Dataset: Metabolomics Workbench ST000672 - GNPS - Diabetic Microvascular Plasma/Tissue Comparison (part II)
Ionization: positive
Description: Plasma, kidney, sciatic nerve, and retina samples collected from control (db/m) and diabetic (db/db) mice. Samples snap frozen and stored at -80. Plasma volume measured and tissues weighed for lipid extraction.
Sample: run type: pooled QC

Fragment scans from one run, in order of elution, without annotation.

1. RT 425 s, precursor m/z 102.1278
         mz  norm. int.
=======================
    102.130         999
     60.085         311
     60.048         672
     58.068          37

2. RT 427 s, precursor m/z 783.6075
         mz  norm. int.
=======================
    642.553         999
    641.548          74
    628.539         322
    627.542          42
    355.322          46
    185.078          85
    184.074         762

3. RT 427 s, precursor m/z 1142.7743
         mz  norm. int.
=======================
   1142.782         999
   1124.751          33
    980.758          36
    980.722          61
    952.710          60
    818.687          51
    790.674          37
    786.607          82
    752.530          36
    656.619         810
    638.615          70
    638.596         118
    635.527          33
    628.598          33
    590.491          60
    552.528         155
    552.508          46
    534.530         194

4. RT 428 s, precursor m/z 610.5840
         mz  norm. int.
=======================
    610.583         999
    593.509         176
    575.496         890
    339.283         107
    338.276         134
    337.274         117
    314.279          36
    313.266          95
    312.262         159
    311.258         113
    264.265          72
     59.063         104

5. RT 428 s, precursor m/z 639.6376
         mz  norm. int.
=======================
    639.638         999
    552.551          32
    540.540          71
    534.522         189
    534.500          39
    264.273         198
    184.074          28
     88.113         525

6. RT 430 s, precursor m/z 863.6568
         mz  norm. int.
=======================
    776.554         999
    635.537         111
    392.293         152
    385.275         279
    185.076          50
    184.073         316

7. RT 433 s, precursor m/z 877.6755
         mz  norm. int.
=======================
    877.665         879
    819.609         999
    817.525         156
    794.618          53
    778.573         110
    776.564         427
    746.605         337
    653.550         124
    392.295         100
    385.273          87
    184.074         154

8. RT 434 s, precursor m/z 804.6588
         mz  norm. int.
=======================
    804.654         229
    746.603         999
    663.558          51
    642.600         135
    624.590          74
    184.073         165

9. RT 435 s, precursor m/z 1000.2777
         mz  norm. int.
=======================
   1000.286         999
    982.723          92
    965.244          99
    658.612          85
    505.109          44
    504.114          28
    447.115          39
    446.125          44
    445.127          29
    431.090          48
    430.085          46
    429.090          60
    373.102          58
    372.103          87
    371.104         102
    356.062          38
    355.065          81
    281.056          47

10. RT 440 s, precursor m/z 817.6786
         mz  norm. int.
=======================
    817.667         999
    801.571           8
    759.638          99
    759.572          65
    758.601          45
    758.515          49
    730.576          17
    730.548           9
    634.601          16
    634.536           8
    632.586          12
    465.351           9
    392.291           9
    185.076          19
    184.073         194
    125.003          10

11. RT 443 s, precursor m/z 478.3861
         mz  norm. int.
=======================
    478.383         378
    337.297          88
     88.115         999

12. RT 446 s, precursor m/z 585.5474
         mz  norm. int.
=======================
    568.502          69
    550.490         999
    340.293          52
    314.277         283
    313.274         272
    312.261         242
    311.257         193
    286.247          41
    285.243          40

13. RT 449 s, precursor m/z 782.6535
         mz  norm. int.
=======================
    764.637         906
    723.505         106
    641.562         298
    627.534         796
    620.593          56
    602.585         461
    599.505          83
    584.579         101
    341.305          76
    262.254         230
    198.089          68
    184.074         999

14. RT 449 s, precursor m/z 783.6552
         mz  norm. int.
=======================
    765.642         999
    762.608          57
    724.558         110
    642.568         196
    628.537         778
    627.527          58
    621.604          48
    603.588         480
    602.592          80
    600.568          46
    600.509          59
    585.577          91
    342.314          72
    263.255         111
    262.255         121
    198.089          59
    185.077         153
    184.073         919

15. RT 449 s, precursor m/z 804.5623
         mz  norm. int.
=======================
    804.560         999
    802.078          38
    786.647          28
    746.602         436
    745.470          40
    663.585          37
    649.534          37
    642.649          53
    641.629          66
    624.620          52
    621.480          53
    536.274          28
    414.263          40
    413.307         182
    413.271          31
    392.296          78
    185.077          51
    184.073         446

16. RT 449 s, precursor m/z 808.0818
         mz  norm. int.
=======================
    808.087         337
    790.656         288
    788.607          49
    749.553          85
    749.511          42
    748.559         121
    667.556          44
    628.614          63
    625.576          41
    624.569         122
    610.593          51
    504.346          46
    198.089          93
    186.080          88
    185.077         227
    184.073         999

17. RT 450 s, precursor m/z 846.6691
         mz  norm. int.
=======================
    846.665         204
    788.614         999
    184.074         116

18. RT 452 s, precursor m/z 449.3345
         mz  norm. int.
=======================
    449.338         999
    419.314          40
    366.201          48
    350.332          27
     59.063         621

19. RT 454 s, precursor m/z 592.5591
         mz  norm. int.
=======================
    592.566         300
    574.554         999
    556.546          96
    280.263          84
    262.254         600
    250.251          59

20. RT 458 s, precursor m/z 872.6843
         mz  norm. int.
=======================
    872.682         315
    814.629         999
    184.073         107

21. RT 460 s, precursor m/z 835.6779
         mz  norm. int.
=======================
    832.958          45
    777.617         134
    776.585         999
    775.581          47
    652.599         444
    185.076          95
    184.072         903

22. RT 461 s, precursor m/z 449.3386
         mz  norm. int.
=======================
    449.340         999
    419.309         105
     59.063         559

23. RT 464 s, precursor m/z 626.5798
         mz  norm. int.
=======================
    626.585         999
    624.580          36
    609.561          47
    608.589          47
    608.562          55
    591.540          54
    591.516         115
    549.472          60
    353.280          12
    339.288          24
    329.295          23
    328.301          90
    326.277          23
    280.267          13
    264.274          47
    262.256         287
    260.241          39
    250.242          38

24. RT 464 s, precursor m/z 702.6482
         mz  norm. int.
=======================
    702.651         999
    700.331          19
    626.585          73
    561.533           9
    561.511          69
    390.280          36
    364.269          35
    339.316          13
    339.288         123
    313.278          35
    305.292          25
    266.283          18
    185.075          74
    184.072         202
    133.098          17
    124.995          24
     59.064         113

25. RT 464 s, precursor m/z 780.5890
         mz  norm. int.
=======================
    780.584         999
    778.100          12
    762.586          10
    639.570          90
    597.498           7
    484.288          11
    420.324          65
    392.291          64
    389.305         164
    361.272         102
    307.301           9
    184.073          53

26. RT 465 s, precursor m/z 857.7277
         mz  norm. int.
=======================
    857.723         172
    799.664         999
    184.074         226

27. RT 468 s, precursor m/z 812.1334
         mz  norm. int.
=======================
    809.655         492
    794.668          70
    793.672         202
    789.675          73
    788.676         218
    787.672         260
    777.607          68
    776.583         109
    753.560          59
    752.580         155
    751.572          50
    750.575         110
    652.605          89
    631.626         156
    628.584          81
    265.272          44
    185.078          45
    184.074         999

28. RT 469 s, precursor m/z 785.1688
         mz  norm. int.
=======================
    767.655         999
    766.648         668
    623.612          57
    605.605         341
    604.601         325
    587.589          84
    586.588          78
    265.273          91
    264.268         275
    184.073         183

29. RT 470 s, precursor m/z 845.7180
         mz  norm. int.
=======================
    845.712         217
    787.667         999
    184.073         205

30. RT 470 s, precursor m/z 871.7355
         mz  norm. int.
=======================
    871.726         199
    813.683         999
    184.074         164

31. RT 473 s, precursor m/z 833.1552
         mz  norm. int.
=======================
    833.153         999
    816.685          19
    804.131          20
    803.616          69
    803.112          17
    775.630          75
    774.632          75
    774.573          54
    670.633          18
    650.578          21
    650.516          20
    631.618          33
    630.620          49
    613.614          23
    612.609          60
    517.849          18
    387.289          17
    184.073         167

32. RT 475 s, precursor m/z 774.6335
         mz  norm. int.
=======================
    774.629         999
    633.582         462
    184.074         163

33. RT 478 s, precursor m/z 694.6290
         mz  norm. int.
=======================
    694.635         237
    677.490          57
    634.490          58
    579.530         999
    100.112          56

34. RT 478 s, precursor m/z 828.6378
         mz  norm. int.
=======================
    828.649         999
    811.679          37
    811.618          12
    810.667          32
    793.711          12
    793.663          23
    793.618          42
    769.573          11
    769.538           9
    769.506           9
    769.469          40
    666.652          17
    648.639          13
    645.485          38
    631.623          15
    630.640           9
    197.081          37
    184.073         112

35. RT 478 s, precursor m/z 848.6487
         mz  norm. int.
=======================
    790.629         892
    707.593         140
    686.654         999
    685.652         291
    684.649         122
    668.644         497
    667.641         138
    666.638          70
    650.634          80
    649.630          43
    184.074         267

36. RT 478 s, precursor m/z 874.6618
         mz  norm. int.
=======================
    874.661         946
    816.666         999
    815.694          58
    787.674          98
    733.612         143
    689.643         155
    184.073         178

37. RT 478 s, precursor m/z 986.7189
         mz  norm. int.
=======================
    986.729         999
    968.773          54
    968.741         210
    968.693         160
    824.703          82
    806.724          33
    806.674         146
    768.582         155
    768.562         155
    768.531          39
    662.630          29
    644.665          44
    644.643          80
    644.616         138
    627.532         594
    626.627          43
    306.278          30

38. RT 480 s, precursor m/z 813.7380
         mz  norm. int.
=======================
    811.086         141
    795.672         311
    185.168          48
    184.963          57
    184.857          58
    184.073         999
    125.000         107

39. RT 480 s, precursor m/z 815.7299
         mz  norm. int.
=======================
    813.081          63
    797.676         121
    186.077         157
    185.076         390
    184.073         999
    125.000          47

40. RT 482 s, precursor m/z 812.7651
         mz  norm. int.
=======================
    810.059          43
    794.680         999
    753.589         486
    650.641          92
    632.627         491
    629.596         115
    629.544          88
    627.533         120
    614.619         114
    607.564          42
    264.268         150
    185.077          72
    184.073         705

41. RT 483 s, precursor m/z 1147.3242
         mz  norm. int.
=======================
   1147.326         999
   1112.291         102
   1112.254          47
    836.674          49
    835.658          79
    833.159          57
    824.650          50
    813.697          40
    632.628          29
    445.116          55
    430.093          43
    429.099          26
    372.093          61
    371.101          91
    356.064          45
    355.068         111
    341.017          43
    281.048          47

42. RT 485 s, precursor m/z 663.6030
         mz  norm. int.
=======================
    646.546         848
    628.536         914
    607.389          64
    495.265          48
    362.277         195
    361.275         158
    342.309         999
    341.306         939
    288.241         169
    287.237         190
    270.231          92
    269.225          87
    204.185          41
    203.180          76

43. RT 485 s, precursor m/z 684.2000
         mz  norm. int.
=======================
    684.201         999
    429.088         251
    400.982          23
    355.071         106
    341.018         182
    324.988          12
    295.103          12
    281.054          29
    267.001          25
    221.085          45
    207.033          27
    147.067          17

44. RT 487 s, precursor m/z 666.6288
         mz  norm. int.
=======================
    666.632         999
    649.559          80
    648.625         518
    631.549         230
    630.620          99
    551.498          34
    369.330          25
    368.325          43
    367.313          51
    366.299          24
    340.293          27
    339.282          34
    338.276          31
    337.272          29
    300.287          49
    282.288          23
    282.272          24
    264.272          54

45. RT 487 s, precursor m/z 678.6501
         mz  norm. int.
=======================
    678.647         999
    676.508          34
    661.542          34
    661.531          18
    661.519          31
    661.467          18
    660.629          22
    602.581          63
    601.519          45
    580.531          25
    573.486         416
    409.334          42
    407.314         329
    381.299         310
    379.286         117
    263.237          56
    237.226          19
     59.063         103

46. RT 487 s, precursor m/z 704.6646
         mz  norm. int.
=======================
    704.661         999
    702.417           8
    686.545           7
    646.600          19
    628.603          43
    599.505          10
    407.314          14
    392.299           6
    313.268           7
    262.257          16
    185.078          24
    184.073         132
     59.063          99

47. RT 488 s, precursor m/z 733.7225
         mz  norm. int.
=======================
    733.714         999
    646.608         102
    628.601         212
    616.611          67
    610.587          95
    592.569         100
    421.334          21
    420.329          24
    393.294          53
    392.287          69
    369.346          20
    342.310         156
    341.306         132
    314.282          32
    262.245          65
    185.078          38
    184.073         228
     88.113         251

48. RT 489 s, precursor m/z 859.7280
         mz  norm. int.
=======================
    859.721         259
    801.682         999
    184.073         207

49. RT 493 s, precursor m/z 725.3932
         mz  norm. int.
=======================
    725.397         999
    666.482         119
    665.479          13
    584.534          32
    542.522          13
    542.495          19
    542.480          58
    413.281          20
    364.268          25
    362.267          10
    361.280          19
    351.365          57
    335.125          47
    335.117          12
    333.357          15
    204.183          14
    146.984           8
     59.063          27

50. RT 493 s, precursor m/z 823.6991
         mz  norm. int.
=======================
    764.590         999
    640.598         534

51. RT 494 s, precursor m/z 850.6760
         mz  norm. int.
=======================
    850.668         999
    792.584         183
    791.612          78
    763.602          13
    709.610         142
    667.615          40
    425.398          14
    184.073          42

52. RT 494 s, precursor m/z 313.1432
         mz  norm. int.
=======================
    313.146         508
    296.194          50
    239.068          45
    205.084         402
    149.023         999
     91.057         699

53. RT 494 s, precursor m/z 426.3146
         mz  norm. int.
=======================
    417.311         999
    339.235         248
    262.255         109
    222.012         553
    162.940         581
    100.115         354
     88.112          95

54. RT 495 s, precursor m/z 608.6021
         mz  norm. int.
=======================
    608.593         251
    591.602          50
    590.589         999
    337.275          90
    268.261          42
    264.275         102
    264.262          63
    250.251         226
    236.229          47

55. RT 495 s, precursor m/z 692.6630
         mz  norm. int.
=======================
    692.665         999
    675.579          73
    674.651          29
    674.624          34
    657.573         115
    629.643          19
    616.594          46
    593.596          32
    577.516         101
    573.490          13
    421.335          11
    395.313          15
    368.320          21
    365.290          11
    314.270          13
    313.282          13
    184.074          20
     59.064          77

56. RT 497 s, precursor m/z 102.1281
         mz  norm. int.
=======================
    102.130         999
     74.099          25
     60.085         428
     60.048         335
     58.068          40

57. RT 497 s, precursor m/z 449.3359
         mz  norm. int.
=======================
    449.335         999
    419.341          75
    410.337          29
     59.063         645

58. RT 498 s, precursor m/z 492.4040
         mz  norm. int.
=======================
    492.401         794
    475.298         312
    419.237         237
    383.025          45
    363.175         134
    307.116          60
    251.050          88
    102.129         999
    100.111          51

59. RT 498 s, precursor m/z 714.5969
         mz  norm. int.
=======================
    697.626          64
    697.601          96
    697.572         319
    697.503         255
    679.556         851
    625.529         181
    599.501         355
    413.317         148
    369.342         999
    367.305         371
    313.278         128

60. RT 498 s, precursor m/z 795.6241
         mz  norm. int.
=======================
    654.556          50
    633.640         112
    632.635          51
    617.643         208
    615.628         700
    614.624         103
    603.626         146
    445.330          54
    283.284          53
    282.277          92
    265.273         655
    264.268         999
    252.265          51
    184.073         118

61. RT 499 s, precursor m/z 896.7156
         mz  norm. int.
=======================
    844.691         297
    838.664         999
    838.626         222
    837.615          74
    836.655          74
    809.606          73
    809.552         145
    711.630         920
    577.539         184
    185.080         243
    184.075         139
    184.069         139
    125.004          57
     88.112          72

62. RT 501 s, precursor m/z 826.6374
         mz  norm. int.
=======================
    816.700         226
    815.697         999
    809.603          71
    779.606          57
    778.604         320
    654.615         154
    184.073         239

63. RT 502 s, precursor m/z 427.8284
         mz  norm. int.
=======================
    427.827         999
    418.824         374
    418.322          36
    265.267          24
    264.276          24
    264.263          63
    244.134          23
    222.019          32
    184.076         114
    162.946         310
    121.099          16

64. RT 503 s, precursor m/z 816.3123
         mz  norm. int.
=======================
    814.092          83
    798.691         120
    185.076         235
    184.073         999
    125.000          58

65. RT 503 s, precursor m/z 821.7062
         mz  norm. int.
=======================
    821.703         999
    816.719          19
    763.601          38
    762.634         190
    734.572          18
    638.641          76
    608.624          10
    186.080           8
    185.076          12
    184.074          42

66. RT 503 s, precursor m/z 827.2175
         mz  norm. int.
=======================
    817.702         143
    816.701         999
    815.698         912
    810.606          42
    779.614         304
    778.609         277
    655.617         141
    654.618         154
    184.073         577

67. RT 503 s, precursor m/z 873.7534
         mz  norm. int.
=======================
    873.749         153
    815.696         999
    184.073         169

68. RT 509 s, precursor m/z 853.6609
         mz  norm. int.
=======================
    853.653         999
    794.576         199
    712.631         107
    711.633           8
    670.589          14

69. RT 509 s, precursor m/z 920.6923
         mz  norm. int.
=======================
    920.687         999
    838.684         721
    779.609         141
    655.616          45

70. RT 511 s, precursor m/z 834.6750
         mz  norm. int.
=======================
    834.672         999
    832.007          15
    805.641          14
    805.132          50
    802.577          16
    794.572          10
    776.655          16
    774.588          10
    697.543          23
    632.633          51
    614.622          43
    392.385           9
    185.077          12
    184.073         219

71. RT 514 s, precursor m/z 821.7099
         mz  norm. int.
=======================
    821.704         999
    763.607          20
    762.631         186
    734.570          39
    638.640          85
    608.624          10
    185.078          12
    184.074          57

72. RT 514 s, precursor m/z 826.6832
         mz  norm. int.
=======================
    816.703         189
    815.696         999
    808.701         359
    778.604         315
    654.614         127
    646.653         145
    628.637          50
    264.268          78
    184.073         270

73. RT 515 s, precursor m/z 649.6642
         mz  norm. int.
=======================
    631.620         999
    613.610         159
    601.608          42
    281.267          43
    280.263          56
    263.257         270
    262.253         337

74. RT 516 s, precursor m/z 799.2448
         mz  norm. int.
=======================
    799.247         999
    782.596          19
    782.559          83
    781.671          67
    780.634          33
    780.588          28
    778.608          28
    760.582          78
    740.538          25
    654.617          58
    392.291         131
    391.288         170
    280.158          21
    279.158          30
    184.073         300
    167.037          20
    149.026          54
     59.064          90
